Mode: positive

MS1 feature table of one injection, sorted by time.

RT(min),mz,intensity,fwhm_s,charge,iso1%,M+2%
8.57,139.990,1.7e1,7,-,-,-
8.58,241.875,2.1e1,4,-,-,-
8.59,130.016,2.3e1,4,-,-,-
8.59,111.526,1.4e1,6,-,-,-
8.64,449.246,1.7e1,6,-,-,-
8.66,139.994,2.1e1,4,-,-,-
8.66,113.063,1.8e1,4,-,-,-
8.66,184.983,1.8e1,4,-,-,-
8.67,265.096,4.9e1,3,-,-,-
8.68,241.875,2.1e1,4,-,-,-
8.68,139.987,2.1e1,4,-,-,-
8.69,128.954,5.7e1,8,-,-,-
8.69,141.961,4.5e1,7,-,-,-
8.69,130.012,2.0e1,8,-,-,-
8.70,159.967,1.4e1,2,-,-,-
8.71,467.261,2.1e1,5,-,-,-
8.71,112.966,1.7e1,8,-,-,-
8.73,158.006,3.6e1,5,-,-,-
8.76,274.265,3.0e1,3,-,-,-
8.76,111.989,2.3e1,16,-,-,-
8.77,128.957,4.9e1,9,-,-,-
8.77,111.524,1.6e1,15,-,-,-
8.78,158.002,3.3e1,12,-,-,-
8.79,159.966,1.4e1,4,-,-,-
8.80,143.961,1.7e1,11,-,-,-
8.83,141.965,5.3e1,9,1,18,-
8.85,169.979,1.9e1,7,-,-,-
8.85,467.251,1.9e1,11,-,-,-
8.85,449.243,1.4e1,3,-,-,-
8.86,128.956,5.3e1,65,-,-,-
8.87,171.993,1.7e1,12,-,-,-
8.88,110.020,2.3e1,4,-,-,-
8.89,186.960,4.9e1,3,-,-,-
8.90,235.165,1.9e1,3,-,-,-
8.90,485.260,1.6e1,7,-,-,-
8.93,186.956,5.1e1,11,-,-,-
8.95,159.969,1.4e1,8,-,-,-
8.96,112.967,1.4e1,8,-,-,-
8.96,115.972,2.5e1,5,-,-,-
8.99,139.992,2.2e1,9,-,-,-
9.01,141.966,5.0e1,7,-,-,-
9.04,158.007,3.1e1,4,-,-,-
9.05,182.977,2.2e1,3,-,-,-
9.05,159.972,1.6e1,5,-,-,-
9.06,141.963,4.6e1,3,-,-,-
9.07,100.515,2.4e1,7,-,-,-
9.07,130.011,1.7e1,4,-,-,-
9.07,449.238,1.5e1,3,-,-,-
9.10,411.153,2.0e1,4,-,-,-
9.10,323.031,1.9e1,2,-,-,-
9.11,488.237,6.4e1,3,-,-,-
9.11,487.081,5.0e1,3,-,-,-
9.11,829.217,3.5e1,2,-,-,-
9.11,724.167,3.1e1,3,-,-,-
9.11,440.064,2.2e1,4,-,-,-
9.11,127.045,2.0e1,2,-,-,-
9.11,155.976,1.5e1,4,-,-,-
9.12,147.067,4.8e1,4,-,-,-
9.12,119.053,2.2e1,3,-,-,-
9.12,321.029,2.6e1,2,-,-,-
9.12,234.999,2.5e1,2,-,-,-
9.12,265.096,1.8e1,5,-,-,-
9.13,129.056,1.4e1,4,-,-,-
9.18,141.960,4.2e1,5,-,-,-
9.19,139.987,2.1e1,7,-,-,-
9.20,100.513,2.3e1,5,-,-,-
9.20,143.961,1.9e1,3,-,-,-
9.23,115.967,2.0e1,6,-,-,-
9.27,141.964,3.9e1,4,-,-,-
9.29,158.002,4.3e1,13,-,-,-
9.29,169.977,1.7e1,13,-,-,-
9.30,301.206,2.0e1,4,-,-,-
9.30,214.249,1.7e1,3,-,-,-
9.31,186.956,4.9e1,11,-,-,-
9.32,156.990,1.3e1,4,-,-,-
9.34,130.012,2.0e1,3,-,-,-
9.34,139.995,2.4e1,10,-,-,-
9.37,111.523,2.0e1,9,-,-,-
9.37,115.970,1.6e1,6,-,-,-
9.38,112.020,4.7e1,76,-,-,-
9.39,111.989,2.4e1,10,-,-,-
9.40,288.278,2.8e1,4,-,-,-
9.40,139.990,1.9e1,9,-,-,-
9.41,241.881,1.4e1,7,-,-,-
9.43,154.990,2.9e1,11,-,-,-
9.43,102.020,1.4e1,3,-,-,-
9.44,130.011,1.7e1,7,-,-,-
9.46,102.017,1.4e1,5,-,-,-
9.48,112.966,1.7e1,9,-,-,-
9.51,186.958,4.1e1,8,-,-,-
9.51,184.981,2.2e1,4,-,-,-
9.52,139.991,2.4e1,6,-,-,-
9.53,417.224,1.9e1,4,-,-,-
9.53,111.523,1.4e1,10,-,-,-
9.56,113.018,1.3e1,5,-,-,-
9.57,182.971,2.4e1,8,-,-,-
9.57,275.196,1.8e1,5,-,-,-
9.59,143.961,1.7e1,4,-,-,-
9.62,141.963,4.5e1,7,-,-,-
9.62,241.881,1.9e1,10,-,-,-
9.63,130.970,4.4e1,24,-,-,-
9.64,186.959,3.9e1,12,-,-,-
9.67,115.969,2.3e1,20,-,-,-
9.70,130.008,2.2e1,3,-,-,-
9.72,182.978,2.3e1,7,-,-,-
9.75,1183.273,3.3e1,3,-,-,-
9.75,952.822,2.6e1,6,-,-,-
9.77,1191.531,7.5e1,7,-,-,-
9.77,943.635,6.9e1,4,1,48,-
9.77,1190.783,2.6e1,4,-,-,-
9.78,943.434,5.9e1,6,-,-,-
9.78,944.226,4.6e1,8,-,-,-
9.78,1179.039,8.4e1,7,2,113,-
9.78,953.016,5.1e1,5,-,-,-
9.78,953.619,4.9e1,10,-,-,-
9.78,947.837,3.0e1,5,-,-,-
9.78,1183.523,3.0e1,5,-,-,-
9.78,948.032,2.8e1,5,-,-,-
9.78,1180.536,2.2e1,5,-,-,-
9.78,957.216,1.9e1,4,-,-,-
9.79,943.831,7.4e1,7,1,39,-
9.79,944.033,6.9e1,3,-,-,-
9.79,943.417,6.6e1,6,-,-,-
9.79,1191.037,5.3e1,7,-,-,-
9.79,953.811,3.9e1,5,-,-,-
9.79,964.215,2.1e1,5,-,-,-
9.79,955.017,2.0e1,7,-,-,-
9.80,953.223,6.4e1,3,-,-,-
9.80,953.833,2.9e1,5,-,-,-
9.80,954.209,2.9e1,3,-,-,-
9.80,100.515,1.8e1,3,-,-,-
9.80,957.412,1.5e1,5,-,-,-
9.81,953.420,6.1e1,7,-,-,-
9.81,141.963,3.9e1,4,-,-,-
9.81,943.228,2.2e1,8,-,-,-
9.81,963.792,1.8e1,3,-,-,-
9.82,1191.779,5.1e1,6,-,-,-
9.83,952.799,1.8e1,4,-,-,-
9.84,111.984,2.1e1,5,-,-,-
9.84,186.961,4.3e1,5,-,-,-
9.84,143.962,1.8e1,8,-,-,-
9.84,184.985,1.5e1,5,-,-,-
9.86,139.994,2.3e1,8,-,-,-
9.89,105.042,1.3e1,3,-,-,-
9.89,141.966,4.3e1,6,-,-,-
9.91,143.962,1.9e1,6,-,-,-
9.91,111.989,1.9e1,5,-,-,-
9.91,112.966,1.4e1,5,-,-,-
9.92,417.214,1.3e1,4,-,-,-
9.93,944.435,1.4e1,7,-,-,-
9.95,111.986,2.1e1,6,-,-,-
9.96,186.963,3.7e1,4,-,-,-
9.97,113.018,1.4e1,4,-,-,-
9.98,158.005,3.1e1,6,-,-,-
9.99,241.875,2.0e1,4,-,-,-
9.99,169.980,1.5e1,6,-,-,-
10.00,184.983,2.2e1,7,-,-,-
10.00,130.968,3.7e1,3,-,-,-
10.01,111.522,1.8e1,2,-,-,-
10.02,141.966,4.2e1,3,-,-,-
10.03,115.970,2.3e1,12,-,-,-
10.05,158.002,2.7e1,3,-,-,-
10.06,110.020,3.5e1,7,-,-,-
10.06,139.989,3.4e1,18,-,-,-
10.06,241.882,1.4e1,4,-,-,-
10.06,110.023,2.9e1,62,-,-,-
10.07,502.250,2.0e1,5,-,-,-
10.08,438.181,2.1e1,4,-,-,-
10.08,417.204,2.0e1,4,-,-,-
10.08,117.965,1.4e1,2,-,-,-
10.09,447.242,2.2e1,3,-,-,-
10.09,119.088,1.5e1,5,-,-,-
10.10,113.969,5.6e1,31,-,-,-
10.14,141.962,4.5e1,7,-,-,-
10.16,191.173,1.7e1,3,-,-,-
10.16,130.971,4.1e1,12,-,-,-
10.16,154.993,1.9e1,6,-,-,-
10.17,110.022,2.3e1,7,-,-,-
10.19,139.993,2.5e1,8,-,-,-
10.19,130.014,1.8e1,6,-,-,-
10.20,169.981,1.5e1,5,-,-,-
10.22,100.514,2.4e1,29,-,-,-
10.23,158.004,3.2e1,26,-,-,-
10.23,171.996,1.3e1,4,-,-,-
10.26,130.970,3.1e1,7,-,-,-
10.26,111.524,2.5e1,31,-,-,-
10.27,346.285,4.7e1,5,-,-,-
10.27,381.243,7.2e1,5,-,-,-
10.27,115.969,2.8e1,10,-,-,-
10.28,346.280,5.7e1,4,-,-,-
10.28,390.305,4.9e1,3,-,-,-
10.28,404.321,3.7e1,3,-,-,-
10.28,135.121,3.2e1,6,-,-,-
10.30,143.964,2.1e1,5,-,-,-
10.31,1406.529,2.7e1,3,-,-,-
10.32,704.773,8.4e1,3,-,-,-
10.32,366.127,8.2e1,6,-,-,-
10.32,702.295,4.5e1,6,-,-,-
10.32,243.208,4.5e1,3,-,-,-
10.32,571.212,4.3e1,6,-,-,-
